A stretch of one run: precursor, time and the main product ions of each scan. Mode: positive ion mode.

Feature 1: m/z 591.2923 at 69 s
86.0964   6, 110.0700   31, 129.1010   14, 138.0668   9, 157.0977   6, 178.1325   29, 185.0901   6, 223.1553   29, 235.0926   7, 239.1486   7, 240.1368   5, 244.1267   9, 251.1515   17, 332.1466   42, 361.1988   5, 424.7155   6, 460.2463   5, 474.2506   14, 474.7490   7, 503.7640   6, 517.7631   7, 591.2930   100

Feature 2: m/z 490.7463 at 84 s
84.0800   3, 110.0709   10, 116.0702   13, 120.0808   2, 129.1023   7, 176.1183   3, 182.0454   2, 226.1180   2, 229.1541   6, 244.1303   4, 245.1299   2, 261.1238   4, 289.1596   3, 303.1574   2, 341.1854   2, 360.6884   100, 361.1896   42, 361.6922   11, 488.2527   3

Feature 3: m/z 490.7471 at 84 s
84.0446   2, 84.0808   4, 110.0709   10, 116.0701   12, 129.1020   9, 176.1181   2, 229.1567   5, 244.1321   4, 245.1295   2, 261.1228   3, 360.6886   100, 361.1896   43, 361.6909   11, 488.2532   2

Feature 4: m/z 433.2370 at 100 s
84.0441   4, 86.0986   5, 110.0720   3, 120.0797   21, 126.0742   3, 129.1029   4, 136.0697   4, 138.0518   3, 158.0907   3, 159.0917   6, 175.1182   4, 187.0822   4, 223.1121   5, 231.1069   4, 235.0985   3, 239.1373   9, 336.1924   9, 337.6507   3, 346.1817   3, 360.6905   5, 368.1748   3, 433.2360   100

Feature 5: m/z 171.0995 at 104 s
84.9583   11, 86.0984   5, 106.0643   5, 106.9581   6, 118.0664   6, 125.0021   4, 125.0943   4, 125.9866   10, 133.0658   6, 148.0248   14, 150.0102   11, 152.9942   4, 160.0859   6, 161.0760   4, 165.0686   8, 171.0989   100

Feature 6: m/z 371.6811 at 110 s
86.0961   15, 91.0522   7, 112.0866   7, 119.0481   12, 120.0530   7, 120.0829   6, 133.0629   6, 136.0752   100, 144.0778   7, 195.1175   7, 195.1502   7, 209.1116   6, 227.1760   10, 234.1249   7, 235.1215   6, 239.0989   8, 244.1626   7, 252.1386   15, 275.1513   9, 292.1857   6, 301.0304   10, 320.1737   9

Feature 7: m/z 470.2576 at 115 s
84.0811   3, 86.0958   4, 110.0705   4, 120.0812   3, 123.0920   4, 130.0497   5, 139.0857   3, 147.0768   7, 151.0888   4, 153.1372   5, 181.0982   6, 181.1325   26, 182.1351   6, 199.0906   7, 209.1286   11, 221.1048   3, 227.0835   14, 229.1019   9, 229.1559   3, 244.1296   100, 245.1316   13, 452.2496   7

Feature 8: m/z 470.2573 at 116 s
130.0495   3, 147.0766   6, 151.0868   4, 153.1405   4, 181.0967   3, 181.1339   26, 182.1375   4, 199.0896   7, 209.1287   12, 227.0856   8, 229.1000   5, 229.1572   4, 244.1298   100, 245.1339   10, 343.1983   2, 452.2524   7, 468.2805   2

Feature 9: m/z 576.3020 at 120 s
110.0712   19, 120.0806   7, 155.0923   15, 213.1245   7, 217.1200   27, 235.1201   13, 245.1297   15, 249.0996   7, 266.1250   24, 314.1719   100, 315.1738   17, 331.1622   14, 350.2065   5, 363.1794   10, 405.7245   6, 419.7206   32, 420.2214   15, 428.2153   16, 468.2479   18, 468.7494   8, 573.3143   7, 576.3000   52

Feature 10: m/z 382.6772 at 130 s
84.0422   27, 84.0782   20, 102.0521   19, 110.0686   40, 129.0991   13, 147.1097   17, 155.0889   13, 167.0774   48, 178.0462   12, 185.0880   15, 195.0728   33, 196.0556   40, 217.1269   26, 244.1603   100, 245.1621   15, 259.0686   29, 266.1182   12, 277.0786   12, 315.1449   18, 341.6742   27, 342.1743   13, 363.1682   21

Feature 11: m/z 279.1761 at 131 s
84.0400   4, 84.0769   33, 86.0927   26, 116.0657   100, 117.0678   6, 120.0748   3, 129.0969   62, 130.1002   3, 183.1428   5, 185.1583   4, 197.1575   3, 208.1511   5, 210.1515   3, 212.1323   6, 228.1638   2, 230.1416   29, 231.1429   2, 256.1573   8, 270.1693   4

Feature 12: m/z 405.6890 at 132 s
84.0396   6, 84.0757   8, 91.0491   12, 119.0427   10, 120.0738   7, 129.0948   15, 130.0425   5, 136.0681   100, 137.0714   9, 147.0358   11, 147.0683   12, 181.0872   13, 227.0927   4, 239.1377   5, 240.1224   4, 244.1157   39, 245.1169   5, 292.1158   3, 388.6623   3, 391.1758   7, 397.1732   3, 405.6914   4

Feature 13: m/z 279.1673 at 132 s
84.0393   6, 84.0747   25, 86.0904   23, 116.0623   100, 117.0649   4, 120.0719   7, 121.0761   3, 129.0932   44, 130.0952   4, 183.1390   3, 185.1511   3, 197.1505   4, 208.1443   4, 210.1465   3, 212.1245   6, 213.1106   3, 213.1465   3, 228.1518   4, 230.1343   33, 231.1383   3, 232.0963   2, 256.1491   10

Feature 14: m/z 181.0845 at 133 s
84.0381   1, 97.0696   1, 109.0662   1, 125.0629   14, 126.0622   1, 153.0911   2, 153.1303   1, 181.0847   100

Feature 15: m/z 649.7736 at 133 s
84.0378   6, 110.0635   14, 166.0494   7, 193.0941   9, 207.1093   7, 217.1031   41, 221.0881   19, 235.1019   16, 266.1059   7, 285.0810   20, 310.1205   10, 314.1493   100, 315.1516   14, 349.1381   12, 363.1526   10, 388.1413   7, 413.1306   13, 493.2037   18, 493.7059   10, 541.7256   12, 542.2229   7, 649.7748   71

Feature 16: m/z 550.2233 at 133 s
86.0907   10, 110.0635   62, 111.0630   3, 130.0407   3, 137.0609   24, 147.0661   5, 165.0540   16, 173.1165   8, 183.0646   3, 193.0478   12, 201.1101   9, 209.0893   3, 227.0984   22, 234.0925   13, 314.1833   4, 347.1675   6, 443.1730   7, 461.1807   5, 532.2148   100, 533.2167   27, 534.2199   4, 550.2239   46

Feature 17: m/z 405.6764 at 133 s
84.0731   6, 86.0891   8, 91.0463   8, 110.0598   3, 119.0382   9, 120.0704   9, 129.0908   12, 130.0390   5, 136.0640   100, 137.0671   10, 147.0312   10, 147.0635   12, 181.0820   14, 227.0842   6, 233.1441   5, 244.1086   47, 245.1109   8, 292.1048   6, 388.6509   3, 391.1643   8, 397.1655   4, 405.6768   5

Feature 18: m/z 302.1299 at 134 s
84.0358   62, 86.0871   17, 98.0490   10, 101.0606   8, 110.0622   14, 115.0749   11, 116.0592   15, 120.0687   16, 129.0881   13, 130.0362   76, 136.0616   87, 137.0618   9, 147.0607   29, 169.1173   47, 197.1085   100, 198.1115   11, 215.1071   25, 227.0797   45, 233.1057   51, 244.1046   85, 245.1083   14, 261.0962   30

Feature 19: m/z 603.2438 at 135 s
98.0485   2, 126.0400   2, 130.0347   7, 136.0596   11, 147.0592   19, 169.1140   10, 197.1056   9, 227.0764   4, 233.1012   7, 244.1011   68, 245.1040   7, 261.0938   3, 342.1421   1, 360.1511   5, 407.1457   11, 408.1483   2, 457.1909   2, 504.1860   6, 505.1880   2, 603.2433   100

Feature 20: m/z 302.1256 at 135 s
84.0345   72, 84.0704   16, 86.0859   46, 98.0488   10, 110.0586   17, 115.0747   13, 116.0575   14, 120.0660   12, 129.0863   10, 130.0345   81, 136.0596   81, 137.0599   11, 147.0602   25, 169.1136   38, 183.0925   14, 197.1058   100, 198.1079   12, 215.1041   22, 227.0780   38, 233.1010   30, 244.1011   81, 261.0932   29

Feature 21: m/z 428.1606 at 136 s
84.0335   20, 86.0851   26, 101.0577   19, 104.0384   13, 110.0563   42, 155.0721   12, 166.0389   15, 183.1252   17, 211.1155   12, 217.0896   49, 235.0875   12, 252.0455   12, 266.0898   13, 269.0716   43, 296.1217   18, 302.1064   14, 314.1302   21, 363.1288   11, 366.1273   12, 380.1222   100, 381.1223   14, 397.1132   18

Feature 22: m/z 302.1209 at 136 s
84.0327   20, 84.0697   25, 86.0846   100, 87.0886   12, 98.0834   12, 110.0573   10, 116.0549   25, 120.0638   9, 127.1065   14, 129.0837   19, 130.0312   21, 136.0569   20, 141.0840   10, 147.0549   7, 169.1151   7, 183.0884   32, 187.0824   27, 197.1039   19, 227.0731   13, 244.0970   24, 261.0898   8, 300.1483   7

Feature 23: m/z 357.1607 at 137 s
84.0316   49, 84.0676   33, 86.0837   100, 102.0396   26, 110.0545   8, 115.0692   18, 129.0831   85, 130.0305   26, 148.0384   74, 181.1081   8, 183.1229   10, 198.0940   10, 213.1167   18, 226.0854   68, 227.0851   8, 227.1118   12, 228.1375   13, 244.1292   9, 261.1059   18, 322.1286   9, 339.1526   26, 342.2004   16

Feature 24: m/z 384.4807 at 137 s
84.0314   36, 84.0686   17, 86.0834   50, 101.0560   29, 110.0551   100, 116.0540   14, 120.0626   16, 129.0827   15, 155.0700   40, 181.0713   11, 183.1241   15, 207.0936   11, 217.0873   34, 235.0841   18, 244.1286   16, 249.0634   19, 259.0983   26, 266.0850   43, 296.1147   15, 314.1259   14, 315.1062   36, 363.1248   68

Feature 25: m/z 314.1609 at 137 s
86.0833   18, 98.0818   7, 104.0369   17, 112.0706   14, 112.0954   22, 155.0954   23, 169.1084   16, 183.0974   15, 188.0663   18, 195.0483   5, 197.0997   35, 200.1211   16, 201.0938   100, 202.0628   6, 202.0965   11, 213.0555   13, 227.0788   6, 229.1210   30, 255.0713   6, 272.0952   80, 273.0984   8, 314.1607   19

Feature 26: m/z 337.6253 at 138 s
84.0306   7, 84.0670   2, 115.0674   2, 116.0514   4, 130.0286   14, 136.0534   10, 143.0946   70, 144.0970   5, 147.0525   19, 171.0853   15, 227.0656   12, 233.0910   20, 234.0928   2, 244.0897   100, 245.0928   9, 261.0809   15, 268.1216   4

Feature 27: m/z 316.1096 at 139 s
84.0293   13, 84.0658   8, 86.0810   8, 104.0344   21, 112.0672   15, 115.0654   7, 120.0592   11, 129.0791   15, 130.0269   12, 141.0784   6, 183.0915   17, 183.1152   6, 188.0608   21, 200.1151   20, 201.0890   12, 213.0489   13, 227.0707   9, 229.1150   36, 240.0920   9, 255.0643   9, 272.0872   100, 273.0891   11

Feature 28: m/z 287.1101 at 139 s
86.0820   2, 98.0425   2, 112.0665   12, 113.0516   3, 116.0496   100, 117.0526   5, 120.0590   13, 127.0640   13, 142.0724   34, 155.0542   7, 156.0657   4, 157.0804   4, 169.0791   13, 186.1024   21, 197.0673   6, 214.0921   64, 215.0952   5, 217.0951   3

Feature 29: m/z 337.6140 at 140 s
84.0278   7, 84.0660   2, 115.0644   3, 120.0578   3, 130.0249   15, 136.0492   12, 143.0904   76, 144.0932   6, 147.0479   23, 171.0803   13, 227.0601   11, 233.0837   21, 234.0853   2, 244.0824   100, 245.0858   8, 261.0733   15, 268.1134   4

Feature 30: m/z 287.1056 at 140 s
86.0784   4, 98.0416   2, 110.0494   3, 112.0637   16, 113.0488   7, 115.0639   3, 116.0478   100, 117.0503   5, 120.0573   15, 127.0615   15, 129.0828   2, 140.0538   2, 142.0705   32, 155.0516   10, 156.0647   5, 157.0782   3, 169.0756   15, 186.0992   23, 197.0646   6, 214.0883   55, 215.0908   7, 217.0934   2

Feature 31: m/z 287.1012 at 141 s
84.0632   3, 86.0783   12, 98.0399   3, 106.0278   3, 110.0491   8, 112.0625   13, 113.0469   4, 116.0460   100, 117.0482   3, 120.0562   17, 127.0590   14, 129.0742   4, 142.0681   38, 155.0492   7, 156.0642   5, 157.0736   3, 169.0726   14, 186.0953   16, 197.0625   9, 214.0846   54, 215.0870   9, 245.0902   3

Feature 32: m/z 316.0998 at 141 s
84.0265   28, 84.0623   10, 86.0781   20, 102.0326   11, 104.0298   19, 110.0501   8, 112.0630   14, 120.0555   16, 129.0749   24, 130.0232   19, 183.0865   15, 188.0541   24, 197.0880   10, 200.1093   25, 201.0788   14, 213.0399   12, 227.0628   10, 229.1071   32, 240.0802   9, 272.0795   100, 273.0812   8, 292.1020   9

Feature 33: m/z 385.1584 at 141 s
86.0768   5, 127.0579   11, 155.0467   13, 169.0958   4, 171.0747   4, 215.0911   100, 216.0938   10, 268.1056   5, 272.0997   41, 273.1024   5, 339.1631   3, 385.1585   11

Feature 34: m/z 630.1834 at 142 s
84.0613   4, 120.0533   7, 129.0730   22, 130.0206   8, 147.0437   19, 186.0867   3, 215.0918   3, 217.0710   3, 222.0737   4, 227.0529   6, 240.0806   8, 244.0744   61, 245.0764   8, 304.0966   3, 309.1224   3, 369.1083   4, 385.1577   3, 387.1172   5, 391.1086   5, 627.2279   6, 628.2333   4, 630.1832   100

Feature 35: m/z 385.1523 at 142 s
86.0757   8, 127.0560   14, 143.0832   2, 155.0442   13, 169.0931   3, 171.0720   3, 215.0877   100, 216.0899   8, 268.1017   4, 272.0952   35, 273.0981   4, 339.1572   3, 385.1526   12

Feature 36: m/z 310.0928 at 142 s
84.0247   4, 84.0609   24, 86.0741   4, 104.0278   83, 105.0290   4, 116.0431   9, 120.0510   18, 129.0710   12, 130.0553   9, 147.0775   15, 151.0493   3, 195.0640   3, 199.0658   3, 217.0818   17, 226.1005   10, 238.0742   3, 244.1070   100, 245.0730   11, 245.0991   9, 251.0614   3, 279.0485   3, 286.0979   6

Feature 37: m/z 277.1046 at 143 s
84.0241   29, 84.0601   17, 86.0753   100, 98.0351   5, 115.0582   10, 126.0249   5, 129.0718   6, 130.0184   44, 136.0433   6, 147.0409   18, 169.0922   22, 181.0903   6, 183.1052   22, 190.0949   6, 197.0811   11, 197.1164   8, 211.0939   88, 212.0967   9, 215.0896   9, 227.0475   18, 244.0696   45, 245.0744   7

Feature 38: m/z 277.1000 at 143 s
84.0235   33, 84.0586   14, 86.0742   100, 87.0787   6, 98.0352   8, 107.0217   6, 110.0459   6, 115.0585   8, 116.0414   13, 120.0485   14, 129.0677   9, 130.0159   54, 136.0426   20, 137.0376   8, 147.0389   21, 169.0897   13, 183.1013   25, 197.0786   6, 211.0904   84, 212.0948   6, 227.0433   19, 244.0665   43

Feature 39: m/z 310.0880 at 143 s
84.0227   6, 84.0591   19, 86.0733   11, 104.0260   89, 105.0294   7, 110.0441   6, 116.0401   22, 120.0491   29, 129.0681   12, 130.0158   6, 130.0528   11, 147.0749   19, 199.0650   6, 217.0766   15, 226.0958   10, 238.0713   8, 244.1028   100, 245.0714   13, 245.1076   13, 251.0580   6, 279.0448   10, 286.0912   8

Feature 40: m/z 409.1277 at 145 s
83.0365   15, 86.0716   15, 112.0794   8, 120.0458   5, 139.0829   55, 141.0979   5, 147.0341   5, 153.0580   32, 167.0702   35, 169.0847   21, 181.0451   7, 183.0963   5, 195.0569   71, 196.0589   6, 197.0724   28, 199.1227   9, 215.0775   100, 216.0795   10, 244.0597   15, 294.0987   5, 298.0910   48, 365.1493   5

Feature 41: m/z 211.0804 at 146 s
86.0700   11, 87.0730   1, 98.0304   3, 114.0565   3, 127.0475   1, 138.0858   3, 139.0914   1, 153.0203   1, 154.0271   8, 155.0320   1, 155.1068   2, 183.0943   10, 184.0948   1, 195.0323   2, 211.0804   100

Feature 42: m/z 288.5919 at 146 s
86.0699   23, 93.0164   4, 95.0314   4, 110.0376   100, 111.0404   4, 116.0350   65, 117.0383   3, 138.0243   4, 161.0587   3, 178.0809   21, 179.0827   3, 181.0544   2, 183.0950   2, 206.0663   3, 223.0881   38, 224.0913   5, 251.0752   46, 252.0770   6

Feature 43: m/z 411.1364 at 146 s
83.0355   9, 86.0702   6, 98.0669   5, 112.0775   8, 116.0348   7, 139.0807   31, 140.0841   5, 153.0560   34, 167.0678   16, 169.0827   22, 181.0428   8, 195.0546   30, 196.0582   4, 197.0693   33, 198.0734   3, 215.0742   100, 216.0767   9, 294.0916   5, 298.0865   52, 299.0921   6, 365.1457   6, 411.1370   28

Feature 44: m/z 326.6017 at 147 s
84.0177   9, 86.0690   38, 101.0386   3, 115.0494   3, 130.0082   19, 147.0297   25, 169.0801   27, 170.0842   2, 183.0913   3, 185.1064   45, 186.1094   4, 191.0859   6, 197.0662   15, 198.0649   2, 211.0775   4, 213.0923   19, 214.0947   2, 227.0309   16, 244.0520   100, 245.0546   10, 310.1141   14, 311.1166   3

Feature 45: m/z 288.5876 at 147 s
83.0343   3, 86.0689   26, 93.0144   3, 95.0296   2, 110.0360   100, 111.0378   4, 116.0335   83, 117.0367   4, 138.0232   4, 161.0580   4, 178.0774   22, 183.0915   3, 206.0634   3, 223.0851   39, 224.0868   4, 251.0705   47, 252.0736   6

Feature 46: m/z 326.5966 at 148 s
84.0161   6, 86.0676   35, 101.0367   2, 115.0479   3, 130.0064   15, 147.0273   21, 169.0777   24, 170.0792   2, 183.0875   3, 185.1035   43, 186.1061   3, 191.0837   4, 197.0633   16, 198.0605   2, 211.0735   3, 213.0895   18, 214.0918   2, 227.0272   16, 244.0480   100, 245.0506   10, 310.1097   14, 311.1092   3

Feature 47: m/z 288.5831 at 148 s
83.0326   3, 86.0676   24, 93.0138   2, 95.0287   3, 110.0342   100, 111.0369   5, 116.0317   77, 117.0345   4, 138.0202   4, 161.0554   4, 178.0744   24, 179.0765   2, 183.0889   3, 206.0603   4, 223.0814   41, 224.0845   4, 251.0675   49, 252.0692   5

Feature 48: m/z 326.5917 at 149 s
84.0150   8, 86.0663   37, 115.0464   3, 116.0290   3, 128.0621   10, 130.0041   17, 147.0251   29, 169.0746   28, 183.0842   3, 185.1010   50, 186.1030   5, 191.0798   6, 197.0596   17, 211.0736   5, 213.0482   3, 213.0861   18, 217.0418   3, 227.0228   18, 244.0442   100, 245.0463   12, 310.1047   16, 311.1059   3

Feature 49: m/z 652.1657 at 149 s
86.0646   3, 130.0027   5, 147.0229   15, 169.0722   15, 185.0979   10, 197.0574   10, 211.0688   3, 213.0824   11, 227.0202   4, 244.0406   100, 245.0413   13, 310.1000   10, 381.1490   4, 409.1327   17, 410.1365   4, 427.0998   3, 440.0911   38, 441.0927   9, 652.1666   19

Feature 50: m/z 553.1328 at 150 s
86.0649   5, 87.0237   4, 125.0248   4, 167.0200   11, 183.0825   7, 184.0417   7, 195.0053   6, 211.0668   11, 212.0267   16, 229.0718   41, 230.0308   19, 230.0759   4, 239.0531   6, 245.0253   4, 309.0331   12, 325.0690   18, 326.0569   5, 343.0733   10, 440.0908   20, 441.0956   4, 536.1141   4, 553.1343   100

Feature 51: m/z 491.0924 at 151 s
136.0219   18, 229.0645   100, 230.0672   13, 235.0519   11, 263.0353   6, 344.0463   3

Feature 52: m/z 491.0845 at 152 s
118.9998   2, 120.0313   6, 136.0197   26, 137.0221   2, 154.0100   3, 217.0448   2, 229.0609   100, 230.0634   12, 235.0475   11, 245.0277   18, 246.0323   2, 263.0314   6, 344.0410   6

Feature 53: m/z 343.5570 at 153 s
86.0602   9, 112.0388   13, 120.0292   8, 127.0322   9, 142.0370   37, 154.0319   3, 155.0154   7, 156.0283   19, 157.0418   6, 169.0362   18, 183.0706   6, 185.0868   6, 186.0561   14, 197.0197   9, 214.0387   33, 215.0446   4, 217.0412   4, 229.0575   100, 230.0190   3, 230.0597   9, 243.0302   5, 311.0511   9

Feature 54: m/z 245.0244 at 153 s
86.0599   4, 91.0146   1, 98.0178   5, 103.0107   3, 120.0295   45, 121.0317   4, 125.0175   2, 126.0253   1, 137.0122   3, 147.0151   1, 148.0107   4, 153.0013   6, 154.0085   52, 155.0075   5, 172.0402   6, 189.0614   1, 200.0234   1, 217.0416   14, 218.0442   2, 245.0240   100

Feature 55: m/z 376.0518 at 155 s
86.0570   5, 116.0170   3, 120.0257   29, 183.0652   3, 217.0351   22, 218.0376   3, 229.0505   100, 230.0529   10, 245.0165   17, 246.0210   2, 376.0518   30

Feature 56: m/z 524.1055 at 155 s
86.0566   15, 116.0172   26, 120.0258   10, 136.0133   8, 169.0564   56, 170.0583   6, 185.0810   18, 197.0391   100, 198.0419   11, 213.0629   19, 215.0402   8, 229.0497   6, 263.0202   15, 310.0711   35, 311.0757   6, 312.0491   89, 313.0519   13, 326.0601   6, 381.1114   12, 409.0950   22, 410.0949   6, 524.1022   7

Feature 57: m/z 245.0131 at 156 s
98.0136   8, 99.0170   1, 103.0055   2, 120.0238   48, 121.0260   4, 125.0117   1, 126.0196   1, 137.0056   1, 152.9928   3, 154.0009   35, 155.0035   3, 172.0297   4, 217.0316   8, 218.0346   1, 245.0132   100

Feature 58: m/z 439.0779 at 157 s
86.0545   40, 98.0123   5, 110.0183   2, 116.0138   24, 125.9936   5, 127.0246   3, 155.0055   3, 183.0605   53, 184.0641   5, 185.0755   4, 211.0413   100, 212.0444   12, 213.0559   8, 229.0425   46, 230.0455   4, 296.0866   3, 324.0708   54, 325.0734   9, 326.0485   40, 327.0519   6, 342.0738   3, 439.0776   77

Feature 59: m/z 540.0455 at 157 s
86.0544   21, 125.9935   5, 141.0337   9, 155.0427   15, 167.0359   6, 183.0232   8, 183.0596   17, 195.0177   6, 200.0418   68, 201.0423   8, 211.0405   10, 215.0340   100, 216.0369   13, 228.0237   16, 294.0365   6, 308.0473   9, 312.0393   4, 316.0325   7, 391.0448   4, 409.0449   7, 418.0379   7, 537.0415   7

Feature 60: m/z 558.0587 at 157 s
171.0666   3, 199.0471   3, 263.0118   20, 264.0153   3, 296.0532   2, 360.0179   100, 361.0205   22, 362.0225   2

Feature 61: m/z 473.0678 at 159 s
86.0569   3, 120.0281   7, 183.0687   3, 217.0376   17, 218.0422   3, 229.0538   100, 230.0566   12, 245.0207   15, 376.0574   9, 377.0625   2, 473.0672   9

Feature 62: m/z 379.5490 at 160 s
84.0102   15, 86.0605   17, 102.0118   43, 118.0362   100, 120.0306   36, 141.0428   11, 143.0570   46, 169.0619   11, 171.0408   42, 183.0354   21, 194.0409   12, 199.0233   25, 217.0421   67, 227.0081   47, 229.0226   20, 229.0581   14, 245.0249   70, 246.0289   10, 268.0523   43, 316.0316   14, 344.0393   77, 374.0212   14

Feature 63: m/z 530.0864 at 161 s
120.0328   5, 127.0358   16, 155.0199   20, 229.0638   100, 230.0664   12, 274.0468   4, 284.0259   3, 302.0298   12, 376.0738   8, 399.0439   4, 530.0873   14

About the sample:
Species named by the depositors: Escherichia coli
Mass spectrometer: maXis 4G
Medium: tryptic soy broth
Material: culture supernatant
Extract: solid-phase extraction, methanol eluate
Dataset: AMG Bloom Attack
